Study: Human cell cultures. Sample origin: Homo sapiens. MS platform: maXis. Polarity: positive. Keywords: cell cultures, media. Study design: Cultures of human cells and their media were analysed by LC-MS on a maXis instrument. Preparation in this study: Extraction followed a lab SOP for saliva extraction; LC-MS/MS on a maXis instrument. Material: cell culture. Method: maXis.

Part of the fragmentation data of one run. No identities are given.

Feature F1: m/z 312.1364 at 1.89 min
86.067:16 98.060:19 99.047:38 114.035:18 160.044:100 176.091:70 186.093:23 245.134:18 246.122:27 263.144:52

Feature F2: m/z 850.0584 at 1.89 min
218.081:28 230.932:19 292.109:25 339.947:27 408.105:23 563.958:20 655.980:25 808.017:100 809.001:33 850.049:40

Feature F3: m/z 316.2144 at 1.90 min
149.063:26 159.067:39 176.099:34 186.090:22 204.094:17 216.130:100 263.183:19 269.159:25 281.145:22 299.266:18

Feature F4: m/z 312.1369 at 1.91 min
91.057:23 140.067:15 158.081:35 160.045:100 176.091:51 221.126:20 263.147:90 264.152:22 292.132:19 312.138:27

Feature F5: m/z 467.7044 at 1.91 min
141.078:28 160.044:89 177.093:22 201.092:20 217.071:23 263.152:100 379.172:28 458.677:49 459.183:56 459.694:46

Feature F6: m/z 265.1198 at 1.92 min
97.066:5 99.045:19 122.074:100 145.070:15 176.976:22 191.093:17 201.014:22 207.037:17 232.131:18 245.275:21

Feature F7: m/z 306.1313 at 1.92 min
99.018:25 101.021:20 160.044:88 176.092:100 189.077:27 211.121:22 221.120:20 232.994:16 246.126:38 263.146:33

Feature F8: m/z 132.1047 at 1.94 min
85.067:11 86.097:50 87.101:10 110.054:6 113.965:13 132.103:100

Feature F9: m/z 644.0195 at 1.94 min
136.062:18 170.083:18 182.029:13 194.986:17 245.990:12 263.145:12 398.822:13 507.857:11 641.516:14 644.018:100

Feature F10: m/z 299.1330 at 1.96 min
160.045:100 176.092:24 186.094:41 221.127:33 246.119:45 260.013:19 260.871:17 265.161:23 286.117:32 299.131:39

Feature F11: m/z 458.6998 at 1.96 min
110.054:57 160.045:95 220.037:68 326.157:52 334.881:57 335.103:65 380.680:70 390.164:52 407.190:100 458.699:97

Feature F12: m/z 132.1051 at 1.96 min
86.098:100 113.959:26 132.104:76

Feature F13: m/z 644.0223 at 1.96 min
217.064:44 261.092:58 278.850:43 292.999:51 335.098:26 395.920:16 450.531:27 466.447:71 602.018:31 602.258:100

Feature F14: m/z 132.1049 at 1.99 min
86.099:100 91.504:23 113.097:15 132.105:76

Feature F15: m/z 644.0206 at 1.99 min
176.083:14 250.883:10 295.104:8 311.185:9 485.162:9 528.597:13 534.985:11 557.103:15 565.249:15 644.016:100

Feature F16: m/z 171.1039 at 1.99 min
112.958:70 121.992:100 130.965:71 139.987:54 148.979:87

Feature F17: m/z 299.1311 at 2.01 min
89.063:23 133.090:25 158.077:32 160.042:70 186.085:32 221.125:25 246.116:41 263.146:27 276.263:23 283.171:100

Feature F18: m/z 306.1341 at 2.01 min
122.023:45 139.082:33 141.077:36 150.099:37 176.088:74 204.102:53 221.119:27 246.117:53 263.152:100 306.137:60

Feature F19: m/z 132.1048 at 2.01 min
86.099:100 90.950:14 113.973:14

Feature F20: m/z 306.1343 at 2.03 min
91.058:48 140.070:36 158.083:32 160.043:99 167.110:29 176.093:50 220.048:39 221.125:51 263.149:100 306.131:32

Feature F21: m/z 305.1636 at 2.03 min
99.044:23 113.131:24 158.077:29 160.042:61 204.096:31 217.063:37 220.043:27 246.122:36 263.121:24 263.148:100

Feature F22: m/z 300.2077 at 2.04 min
160.040:16 176.089:20 206.094:25 220.041:17 221.144:32 222.059:17 263.155:31 283.178:100 284.191:23 285.180:25

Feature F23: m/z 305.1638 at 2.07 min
110.061:87 111.046:100 160.050:90 190.056:54 201.032:55 217.017:69 241.057:53 246.126:72 263.142:57 289.106:65

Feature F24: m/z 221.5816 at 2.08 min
92.050:14 120.051:16 125.049:13 130.050:26 148.052:100 176.057:50 186.103:17 198.067:12 203.144:10 205.081:11

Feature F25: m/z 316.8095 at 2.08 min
110.059:32 158.080:24 160.042:100 176.093:38 204.102:25 219.974:22 234.100:20 246.116:36 263.146:78 304.134:20

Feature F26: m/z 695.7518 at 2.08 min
145.058:19 212.055:18 217.087:22 386.138:24 464.122:22 622.029:54 655.766:100 656.254:59 657.256:23 681.737:23

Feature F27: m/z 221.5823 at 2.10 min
90.033:6 102.056:10 104.027:7 120.046:10 121.047:5 130.050:25 148.052:100 165.064:6 176.057:38 177.065:10

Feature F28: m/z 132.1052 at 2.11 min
86.098:70 116.977:17 132.102:100

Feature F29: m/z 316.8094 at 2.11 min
91.055:57 140.070:21 158.083:36 160.042:65 176.095:34 204.097:24 221.125:30 246.118:18 263.147:100 306.130:28

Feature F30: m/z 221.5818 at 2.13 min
84.048:5 102.052:4 106.038:5 120.044:22 130.049:31 132.049:4 148.052:100 176.054:23 177.066:8 178.058:4
